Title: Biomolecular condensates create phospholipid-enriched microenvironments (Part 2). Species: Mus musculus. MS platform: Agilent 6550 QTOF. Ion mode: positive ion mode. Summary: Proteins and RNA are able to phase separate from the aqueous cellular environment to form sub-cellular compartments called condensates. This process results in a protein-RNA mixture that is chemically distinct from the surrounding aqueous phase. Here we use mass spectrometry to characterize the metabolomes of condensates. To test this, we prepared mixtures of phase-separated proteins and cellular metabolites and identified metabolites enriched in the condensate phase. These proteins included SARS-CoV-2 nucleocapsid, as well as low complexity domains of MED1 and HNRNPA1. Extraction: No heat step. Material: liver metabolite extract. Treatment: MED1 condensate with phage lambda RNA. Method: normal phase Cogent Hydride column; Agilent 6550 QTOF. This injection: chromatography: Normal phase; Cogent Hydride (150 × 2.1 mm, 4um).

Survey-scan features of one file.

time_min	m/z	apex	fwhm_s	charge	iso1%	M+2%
1.50	284.3	4.5e4	5	-	-	-
1.52	336.3	2.3e6	4	1	19	-
1.52	387.2	5.7e5	6	1	24	4
1.52	404.2	2.5e5	6	1	25	-
1.52	334.3	1.5e5	9	1	28	-
1.52	412.4	6.1e4	5	1	31	-
1.52	409.3	6.0e4	5	-	-	-
1.52	326.3	5.0e4	4	-	-	-
1.52	172.1	4.5e4	7	-	-	-
1.52	170.1	4.2e4	9	-	-	-
1.54	348.3	1.1e5	6	1	27	-
1.54	319.3	7.8e4	6	-	-	-
1.54	386.3	6.1e4	5	-	-	-
1.54	308.3	5.5e4	6	1	27	-
1.54	280.3	4.9e4	5	-	-	-
1.54	324.3	4.4e4	8	-	-	-
1.55	368.3	2.8e5	10	1	27	-
1.55	448.4	4.6e4	4	-	-	-
1.57	370.3	5.1e5	7	1	24	9
1.57	296.3	1.3e5	6	-	-	-
1.57	298.3	1.1e5	5	-	-	-
1.57	400.3	1.1e5	7	1	29	-
1.57	417.3	1.1e5	7	1	30	-
1.58	350.3	2.2e5	9	1	26	-
1.58	394.3	1.7e5	6	1	31	-
1.58	256.2	1.5e5	6	-	-	-
1.58	384.3	7.0e4	12	1	33	-
1.58	377.3	6.2e4	6	-	-	-
1.58	492.4	4.5e4	4	-	-	-
1.58	165.1	4.3e4	7	-	-	-
1.60	372.3	3.1e5	5	1	23	-
1.60	280.3	1.2e5	6	1	22	-
1.60	300.3	8.3e4	5	1	23	-
1.60	255.2	8.2e4	6	-	-	-
1.60	444.4	7.5e4	11	-	-	-
1.60	402.3	4.3e4	6	-	-	-
1.60	380.3	4.2e4	6	-	-	-
1.60	97.1	3.9e4	18	-	-	-
1.62	229.2	2.0e5	7	-	-	-
1.62	386.3	2.0e5	8	-	-	-
1.62	211.2	8.6e4	11	-	-	-
1.62	382.0	7.9e4	23	1	16	-
1.62	193.2	6.7e4	10	-	-	-
1.62	458.3	4.4e4	5	1	42	-
1.62	109.1	3.6e4	11	-	-	-
1.64	444.3	1.3e5	5	-	-	-
1.64	420.3	6.1e4	7	-	-	-
1.64	382.3	4.2e4	13	-	-	-
1.64	286.2	3.7e4	9	-	-	-
1.65	438.4	3.5e5	5	1	25	-
1.65	251.0	2.7e5	12	-	-	-
1.65	214.2	2.2e5	5	1	17	-
1.65	603.5	1.5e5	4	1	46	-
1.65	388.3	7.4e4	4	-	-	-
1.65	272.2	6.5e4	7	1	21	-
1.65	240.2	3.9e4	7	-	-	-
1.67	577.5	2.1e5	4	-	-	-
1.67	181.0	2.0e5	5	-	-	-
1.67	554.3	1.2e5	7	1	30	15
1.67	648.4	9.0e4	4	1	38	-
1.67	59.1	8.7e4	19	-	-	-
1.67	424.4	8.6e4	4	1	22	-
1.67	198.1	6.5e4	7	-	-	-
1.67	437.4	6.4e4	7	-	-	-
1.67	279.1	5.2e4	4	-	-	-
1.67	258.2	4.5e4	8	-	-	-
1.67	538.3	3.7e4	7	-	-	-
1.69	488.4	1.9e5	4	-	-	-
1.69	464.3	1.3e5	7	1	29	29
1.69	200.2	7.1e4	4	-	-	-
1.69	362.1	6.9e4	5	-	-	-
1.69	453.4	5.7e4	4	-	-	-
1.69	471.4	5.4e4	6	-	-	-
1.69	516.2	5.2e4	11	1	27	-
1.69	410.3	4.9e4	4	-	-	-
1.69	239.1	3.9e4	4	-	-	-
1.70	533.3	8.8e5	5	1	28	8
1.70	480.3	6.3e5	4	1	29	10
1.70	603.5	4.5e5	4	1	16	10
1.70	498.3	4.1e5	4	1	30	22
1.70	526.4	4.0e5	3	1	30	-
1.70	482.4	3.4e5	4	1	29	-
1.70	516.3	2.6e5	5	1	33	-
1.70	578.5	2.0e5	5	1	22	-
1.70	462.3	1.8e5	6	1	38	-
1.70	532.4	1.7e5	3	-	-	-
1.70	440.3	1.6e5	3	1	33	-
1.70	792.6	1.3e5	4	1	50	-
1.70	627.5	1.1e5	6	1	28	-
1.70	512.4	9.6e4	5	-	-	-
1.70	468.4	8.9e4	4	-	-	-
1.70	766.6	8.8e4	5	-	-	-
1.70	539.3	8.0e4	4	-	-	-
1.70	385.3	8.0e4	4	-	-	-
1.70	387.3	7.0e4	10	-	-	-
1.70	764.5	6.3e4	4	-	-	-
1.70	775.5	6.1e4	4	-	-	-
1.70	650.4	5.9e4	4	-	-	-
1.70	514.3	5.6e4	4	-	-	-
1.70	337.3	5.3e4	4	-	-	-
1.70	563.5	5.3e4	4	-	-	-
1.70	258.2	5.1e4	8	-	-	-
1.70	557.3	5.0e4	4	-	-	-
1.70	531.3	4.9e4	5	-	-	-
1.70	402.3	4.6e4	7	-	-	-
1.70	401.3	4.4e4	10	-	-	-
1.70	361.3	4.3e4	4	-	-	-
1.70	599.5	4.1e4	4	-	-	-
1.70	887.6	3.9e4	6	1	50	-
1.70	589.5	3.9e4	4	-	-	-
1.72	570.5	2.8e5	4	-	-	-
1.72	549.5	2.6e5	5	1	37	-
1.72	575.5	2.5e5	5	1	41	-
1.72	1031.6	1.1e5	3	-	-	-
1.72	556.4	6.8e4	3	-	-	-
1.72	343.3	4.2e4	12	-	-	-
1.73	808.4	1.1e5	10	1	45	-
1.73	620.4	7.7e4	5	-	-	-
1.73	728.6	6.8e4	4	-	-	-
1.75	307.1	8.0e6	21	1	11	2
1.75	614.5	2.0e5	6	1	34	-
1.75	257.2	1.2e5	6	-	-	-
1.75	675.7	9.4e4	5	-	-	-
1.75	345.1	4.3e4	13	-	-	-
1.75	174.1	4.0e4	24	-	-	-
1.77	329.1	7.6e4	12	-	-	-
1.78	600.5	5.5e4	7	1	35	-
1.78	678.5	5.4e4	4	-	-	-
1.80	772.6	1.1e5	5	1	44	-
1.82	664.5	6.0e4	6	-	-	-
1.83	658.5	1.8e5	6	1	37	-
1.85	744.6	3.7e4	4	-	-	-
1.90	292.1	2.6e5	243	-	-	-
1.90	264.1	5.7e4	58	-	-	-
1.90	816.6	5.0e4	10	1	53	-
1.93	121.1	3.9e4	89	-	-	-
1.95	213.2	4.1e4	125	-	-	-
1.95	419.1	4.0e4	37	-	-	-
1.95	325.3	3.6e4	17	-	-	-
1.97	241.2	6.6e4	124	-	-	-
1.97	227.2	5.4e4	53	-	-	-
1.98	201.1	1.3e5	75	-	-	-
1.98	283.3	5.0e4	127	-	-	-
1.98	271.2	4.5e4	109	-	-	-
2.00	269.2	6.4e4	23	1	27	-
2.02	89.1	1.9e5	48	-	-	-
2.03	702.5	5.3e4	20	1	42	-
2.03	341.3	4.2e4	120	-	-	-
2.05	297.3	5.2e4	125	-	-	-
2.06	255.2	6.7e4	66	1	25	-
2.06	227.2	6.1e4	90	-	-	-
2.06	313.3	5.6e4	124	-	-	-
2.06	285.2	5.4e4	113	-	-	-
2.06	283.2	5.0e4	121	-	-	-
2.06	327.3	4.9e4	120	-	-	-
2.06	257.2	4.3e4	127	-	-	-
2.08	255.2	5.8e4	126	1	29	-
2.08	297.2	5.5e4	123	-	-	-
2.08	391.3	4.2e4	119	-	-	-
2.08	315.3	3.7e4	40	-	-	-
2.13	271.2	4.4e4	126	-	-	-
2.13	325.3	3.8e4	114	-	-	-
2.15	299.3	5.5e4	45	-	-	-
2.15	243.2	3.6e4	121	-	-	-
2.18	299.2	4.2e4	45	-	-	-
2.25	609.1	4.9e4	102	-	-	-
2.26	244.2	1.8e5	34	-	-	-
2.28	614.5	3.6e4	23	-	-	-
2.35	746.6	3.7e4	18	1	44	-
2.38	212.2	7.5e4	40	-	-	-
2.38	213.2	4.6e4	40	-	-	-
2.40	250.1	8.2e5	24	1	12	-
2.40	230.2	6.2e4	48	-	-	-
2.58	537.3	7.1e4	18	1	37	-
2.64	373.0	6.7e4	17	-	-	-
2.66	123.1	7.5e6	19	1	6	1
2.69	213.2	4.8e4	4	-	-	-
2.71	353.2	5.4e4	128	-	-	-
2.73	298.1	1.7e5	25	1	30	-
2.73	269.2	7.0e4	80	1	26	-
2.79	227.2	5.5e4	75	-	-	-
2.84	241.2	7.4e4	101	-	-	-
2.84	142.0	3.7e4	16	-	-	-
2.92	176.1	5.4e4	12	-	-	-
2.94	158.1	4.3e4	14	-	-	-
2.96	255.2	6.3e4	5	-	-	-
2.99	638.1	5.2e4	134	1	30	-
3.09	195.1	1.3e5	16	-	-	-
3.11	61.0	1.9e5	19	-	-	-
3.12	901.2	6.0e4	116	1	38	-
3.17	930.2	7.9e4	93	-	-	-
3.35	89.1	1.6e5	71	-	-	-
3.35	121.1	3.8e4	34	-	-	-
3.49	285.2	3.7e4	25	-	-	-
3.70	137.0	1.1e6	20	1	6	-
3.70	269.1	2.3e5	21	1	13	-
3.70	239.2	1.3e5	18	-	-	-
3.70	256.2	3.7e4	15	-	-	-
3.75	537.2	8.6e4	17	-	-	-
3.98	268.1	2.1e5	17	-	-	-
